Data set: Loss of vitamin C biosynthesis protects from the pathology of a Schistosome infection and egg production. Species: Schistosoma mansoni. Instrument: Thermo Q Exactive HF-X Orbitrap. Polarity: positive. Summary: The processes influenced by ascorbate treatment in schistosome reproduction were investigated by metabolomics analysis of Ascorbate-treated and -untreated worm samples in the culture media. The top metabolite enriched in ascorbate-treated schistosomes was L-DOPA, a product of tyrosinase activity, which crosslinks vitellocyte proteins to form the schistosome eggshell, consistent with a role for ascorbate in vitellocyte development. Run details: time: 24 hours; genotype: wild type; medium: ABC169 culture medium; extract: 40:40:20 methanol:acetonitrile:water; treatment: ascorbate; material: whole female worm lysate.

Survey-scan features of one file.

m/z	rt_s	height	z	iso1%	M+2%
725.518	67	1.9e6	2	71	-
634.451	67	1.9e6	-	-	-
191.179	67	1.8e6	-	-	-
199.132	67	1.8e6	-	-	-
407.335	67	1.8e6	-	-	-
319.283	67	1.7e6	-	-	-
237.184	67	1.7e6	-	-	-
267.158	67	1.6e6	-	-	-
681.493	67	1.6e6	-	-	-
137.132	67	1.5e6	-	-	-
792.553	67	1.5e6	1	61	-
251.163	67	1.5e6	-	-	-
111.044	67	1.5e6	-	-	-
708.487	67	1.4e6	-	-	-
247.226	67	1.4e6	-	-	-
179.106	67	1.3e6	-	-	-
297.242	67	1.3e6	-	-	-
546.398	67	1.3e6	-	-	-
489.316	67	1.3e6	-	-	-
444.331	67	1.2e6	-	-	-
207.137	67	1.2e6	-	-	-
239.164	67	1.2e6	-	-	-
320.206	67	1.2e6	-	-	-
485.321	67	1.2e6	-	-	-
237.148	67	9.0e5	-	-	-
167.106	68	2.6e6	-	-	-
390.248	68	2.4e6	-	-	-
403.174	68	2.4e6	-	-	-
688.518	68	2.3e6	-	-	-
398.274	68	2.2e6	-	-	-
532.383	68	2.2e6	-	-	-
253.179	68	2.2e6	-	-	-
165.090	68	2.1e6	-	-	-
336.310	68	2.0e6	-	-	-
490.264	68	2.0e6	-	-	-
127.075	68	2.0e6	-	-	-
197.117	68	2.0e6	-	-	-
620.436	68	1.9e6	-	-	-
828.551	68	1.9e6	-	-	-
766.535	68	1.9e6	-	-	-
659.983	68	1.8e6	-	-	-
258.169	68	1.8e6	-	-	-
376.305	68	1.8e6	-	-	-
526.429	68	1.7e6	-	-	-
344.206	68	1.6e6	-	-	-
463.249	68	1.6e6	-	-	-
379.305	68	1.6e6	-	-	-
792.588	68	1.6e6	-	-	-
884.613	68	1.6e6	-	-	-
167.142	68	1.5e6	-	-	-
482.404	68	1.4e6	-	-	-
750.541	68	1.3e6	-	-	-
848.555	68	1.3e6	-	-	-
171.101	68	1.3e6	-	-	-
79.052	68	1.2e6	-	-	-
488.357	68	1.2e6	-	-	-
469.326	68	1.2e6	-	-	-
300.470	68	1.2e6	-	-	-
886.630	68	1.2e6	-	-	-
678.477	68	1.1e6	-	-	-
196.096	68	1.1e6	-	-	-
241.179	68	1.1e6	-	-	-
89.841	68	1.1e6	-	-	-
338.341	68	9.5e5	-	-	-
773.587	68	9.3e5	-	-	-
211.132	69	2.5e6	-	-	-
213.148	69	2.3e6	-	-	-
724.525	69	2.1e6	-	-	-
73.065	69	1.9e6	-	-	-
169.122	69	1.9e6	-	-	-
420.201	69	1.8e6	-	-	-
766.572	69	1.8e6	-	-	-
79.052	69	1.7e6	-	-	-
716.553	69	1.7e6	-	-	-
113.096	69	1.6e6	-	-	-
820.583	69	1.4e6	-	-	-
391.340	69	1.2e6	-	-	-
364.341	69	1.1e6	-	-	-
209.117	69	9.9e5	-	-	-
404.219	69	9.7e5	-	-	-
159.116	69	9.5e5	-	-	-
882.599	70	2.5e6	1	31	-
101.059	70	2.1e6	-	-	-
316.225	70	2.0e6	-	-	-
865.649	70	1.9e6	-	-	-
627.533	70	1.9e6	-	-	-
245.135	70	1.9e6	-	-	-
356.278	70	1.7e6	-	-	-
262.164	70	1.3e6	-	-	-
778.536	70	1.1e6	-	-	-
211.169	70	1.1e6	-	-	-
826.592	70	9.4e5	-	-	-
127.123	72	2.6e6	-	-	-
772.584	72	2.4e6	-	-	-
250.190	72	2.2e6	-	-	-
401.158	72	2.2e6	-	-	-
274.164	72	2.2e6	-	-	-
246.169	72	2.0e6	-	-	-
637.466	72	1.9e6	-	-	-
167.083	72	1.8e6	-	-	-
